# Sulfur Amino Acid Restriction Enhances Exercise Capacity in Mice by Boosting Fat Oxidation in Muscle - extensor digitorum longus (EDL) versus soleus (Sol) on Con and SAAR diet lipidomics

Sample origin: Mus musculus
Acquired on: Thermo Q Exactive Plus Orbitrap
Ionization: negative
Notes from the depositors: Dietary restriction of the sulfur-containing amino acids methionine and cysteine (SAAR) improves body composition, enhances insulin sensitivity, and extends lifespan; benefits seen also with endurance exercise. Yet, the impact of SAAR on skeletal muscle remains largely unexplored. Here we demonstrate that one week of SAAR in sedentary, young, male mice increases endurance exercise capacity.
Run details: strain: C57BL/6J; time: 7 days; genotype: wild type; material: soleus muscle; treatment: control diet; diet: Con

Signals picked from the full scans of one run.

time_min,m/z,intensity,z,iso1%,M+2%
11.18,301.145,2.9e4,-,-,-
11.18,563.505,2.9e4,-,-,-
11.18,341.179,2.3e4,-,-,-
11.18,566.128,1.8e4,-,-,-
11.18,399.252,1.7e4,-,-,-
11.18,223.849,1.7e4,-,-,-
11.20,243.899,4.2e4,-,-,-
11.20,778.503,2.1e4,-,-,-
11.20,277.217,2.0e4,-,-,-
11.20,237.077,1.8e4,-,-,-
11.20,215.010,1.7e4,-,-,-
11.23,763.275,3.4e4,-,-,-
11.23,805.611,2.4e4,-,-,-
11.23,878.555,2.2e4,-,-,-
11.23,206.906,2.0e4,-,-,-
11.23,327.190,2.0e4,-,-,-
11.23,463.012,1.8e4,-,-,-
11.23,239.165,1.6e4,-,-,-
11.25,400.322,1.2e5,-,-,-
11.25,223.840,5.1e4,-,-,-
11.25,355.265,4.4e4,-,-,-
11.25,760.297,4.0e4,1,55,-
11.25,297.171,2.4e4,-,-,-
11.25,203.905,2.1e4,-,-,-
11.25,404.105,1.9e4,-,-,-
11.25,854.518,1.9e4,-,-,-
11.28,387.026,8.9e4,-,-,-
11.28,255.099,3.2e4,-,-,-
11.28,310.275,2.1e4,-,-,-
11.28,463.416,2.1e4,-,-,-
11.28,245.139,1.5e4,-,-,-
11.30,240.059,4.1e4,-,-,-
11.30,605.406,2.6e4,-,-,-
11.30,479.255,2.6e4,-,-,-
11.30,567.297,2.5e4,-,-,-
11.30,269.176,2.1e4,-,-,-
11.30,455.166,1.9e4,-,-,-
11.30,719.344,1.8e4,-,-,-
11.30,410.163,1.8e4,-,-,-
11.30,865.195,1.8e4,-,-,-
11.30,271.835,1.6e4,-,-,-
11.32,495.442,9.9e4,1,29,-
11.32,224.028,9.8e4,-,-,-
11.32,225.025,7.6e4,-,-,-
11.32,803.197,5.7e4,1,67,53
11.32,297.047,3.8e4,-,-,-
11.32,241.057,3.4e4,-,-,-
11.32,892.607,2.0e4,-,-,-
11.35,313.079,5.5e4,-,-,-
11.35,822.529,2.8e4,-,-,-
11.35,528.427,2.4e4,-,-,-
11.35,341.966,2.4e4,-,-,-
11.35,243.197,2.4e4,-,-,-
11.35,863.597,2.2e4,-,-,-
11.35,245.895,2.0e4,-,-,-
11.35,289.129,2.0e4,-,-,-
11.35,468.089,1.9e4,-,-,-
11.35,375.166,1.5e4,-,-,-
11.37,358.312,8.2e4,-,-,-
11.37,299.866,4.4e4,-,-,-
11.37,413.156,1.8e4,-,-,-
11.37,264.853,1.6e4,-,-,-
11.40,323.296,3.5e4,-,-,-
11.40,217.850,2.6e4,-,-,-
11.40,257.213,2.0e4,-,-,-
11.40,736.224,2.0e4,-,-,-
11.40,329.234,1.4e4,-,-,-
11.42,865.503,8.8e4,1,54,26
11.42,817.503,7.2e4,1,54,-
11.42,626.272,5.1e4,-,-,-
11.42,729.142,4.2e4,1,59,55
11.42,769.503,4.1e4,-,-,-
11.42,535.473,3.4e4,-,-,-
11.42,476.338,3.0e4,-,-,-
11.42,820.514,2.6e4,-,-,-
11.42,425.364,2.6e4,-,-,-
11.42,212.911,2.2e4,-,-,-
11.42,795.589,2.0e4,-,-,-
11.42,429.213,1.5e4,-,-,-
11.44,687.570,3.4e4,-,-,-
11.44,201.904,3.3e4,-,-,-
11.44,864.443,2.5e4,-,-,-
11.44,389.269,2.2e4,-,-,-
11.44,655.422,2.1e4,-,-,-
11.44,818.589,1.8e4,-,-,-
11.44,329.124,1.8e4,-,-,-
11.44,339.145,1.7e4,-,-,-
11.44,214.153,1.6e4,-,-,-
11.44,655.944,1.5e4,-,-,-
11.47,430.090,2.8e4,-,-,-
11.47,760.311,2.8e4,-,-,-
11.47,432.087,2.5e4,-,-,-
11.47,206.906,2.3e4,-,-,-
11.47,343.213,1.9e4,-,-,-
11.47,301.202,1.9e4,-,-,-
11.47,498.171,1.9e4,-,-,-
11.47,763.289,1.9e4,-,-,-
11.47,312.299,1.8e4,-,-,-
11.47,479.323,1.8e4,-,-,-
11.47,300.263,1.6e4,-,-,-
